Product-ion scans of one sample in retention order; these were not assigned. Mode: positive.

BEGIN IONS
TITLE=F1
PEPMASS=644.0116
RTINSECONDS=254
125.9810 11
155.8888 12
159.1082 13
188.9503 12
245.9377 12
248.8994 16
290.9335 14
353.1950 11
394.9438 15
414.0039 15
419.0237 14
523.2814 11
540.0047 11
602.0213 61
603.0018 15
604.0125 11
639.9748 11
644.0023 100
END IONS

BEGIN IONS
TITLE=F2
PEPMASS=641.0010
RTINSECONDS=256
186.8680 13
278.9824 15
339.0744 12
340.2250 10
352.9538 12
363.7439 13
386.8167 16
489.0146 12
517.0662 12
517.9974 13
540.0002 14
541.0052 17
597.2635 12
602.0261 100
603.0165 23
604.0349 13
637.9925 17
641.0079 22
END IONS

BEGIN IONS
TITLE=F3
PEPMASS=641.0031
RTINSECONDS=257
300.9763 10
309.0000 8
328.8974 11
427.2219 7
435.7643 9
521.9938 8
540.0079 18
542.5760 10
555.0353 11
558.9661 10
586.1506 10
601.9493 10
602.0272 100
603.0338 11
603.8107 8
618.1622 8
639.3906 7
640.9969 19
END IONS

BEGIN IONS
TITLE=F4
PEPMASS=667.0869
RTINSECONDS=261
209.1206 4
233.1355 5
278.1974 17
279.1896 5
437.1762 4
477.9900 5
540.0001 8
603.0138 5
622.0356 100
622.1138 5
623.0414 15
END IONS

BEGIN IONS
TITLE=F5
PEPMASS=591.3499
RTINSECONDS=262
117.0725 6
191.0879 6
233.1342 26
278.1926 100
279.1967 21
END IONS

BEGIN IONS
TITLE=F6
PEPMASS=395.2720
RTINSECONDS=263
98.9900 18
118.0876 100
193.1357 15
272.8661 11
274.9681 8
277.9217 15
284.8967 8
287.0195 13
287.9200 17
289.1105 10
301.8121 10
302.8508 12
310.9937 9
312.9839 15
313.1971 12
365.2286 16
374.9182 16
385.1767 9
END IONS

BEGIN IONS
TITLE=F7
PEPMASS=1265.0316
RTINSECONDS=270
283.9389 8
562.7305 15
604.5864 7
644.0155 100
645.0157 28
645.8622 11
646.8795 10
814.5151 12
846.0492 9
859.6379 9
887.6946 8
963.8558 6
1019.0275 8
1078.8622 8
1088.6272 9
1122.7430 9
1146.7981 6
1176.3901 7
END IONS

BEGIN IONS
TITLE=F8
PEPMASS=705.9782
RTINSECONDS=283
100.9539 19
107.9725 24
221.1207 19
326.9346 18
350.0705 16
393.9810 15
404.9602 14
430.7112 16
477.9926 14
573.0027 13
578.7258 13
602.9601 13
625.7923 14
637.9694 14
639.9482 19
644.0141 100
677.9781 16
705.9752 14
END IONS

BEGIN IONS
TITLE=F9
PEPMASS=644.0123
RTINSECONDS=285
123.9991 21
136.0775 17
170.9724 18
276.9883 14
311.9210 15
479.0132 16
481.9837 15
518.0192 15
561.3052 14
562.0147 19
582.0299 19
602.0174 100
604.0147 17
617.9752 14
619.9836 22
639.9581 26
640.9949 22
644.0054 74
END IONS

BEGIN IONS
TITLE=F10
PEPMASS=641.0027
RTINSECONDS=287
99.9854 7
112.0951 8
168.0085 7
198.9420 9
318.9399 10
360.0891 8
385.4532 9
394.8983 7
498.4429 7
533.7795 9
538.0095 13
540.0023 8
551.0551 8
582.0384 7
599.9331 7
602.0267 100
603.0427 10
641.0014 8
END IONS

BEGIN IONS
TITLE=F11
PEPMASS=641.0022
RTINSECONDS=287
111.0841 15
270.9846 9
281.2378 11
323.9562 8
349.2360 11
398.3686 10
431.0601 10
468.9937 8
499.9892 9
500.2520 8
503.2585 10
561.9966 10
582.0057 14
599.8514 8
601.9203 13
602.0264 100
603.0427 14
622.1898 8
END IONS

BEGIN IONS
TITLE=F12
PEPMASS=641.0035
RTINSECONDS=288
209.1116 10
349.9816 7
367.6510 8
390.9524 9
405.1950 7
468.7610 9
500.7850 7
517.9879 9
520.0107 7
528.2451 8
540.0113 15
541.0007 8
542.0109 7
582.0333 8
599.9632 9
602.0240 100
603.0251 22
604.0328 8
END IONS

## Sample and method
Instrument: maXis
Run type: pooled QC
Method: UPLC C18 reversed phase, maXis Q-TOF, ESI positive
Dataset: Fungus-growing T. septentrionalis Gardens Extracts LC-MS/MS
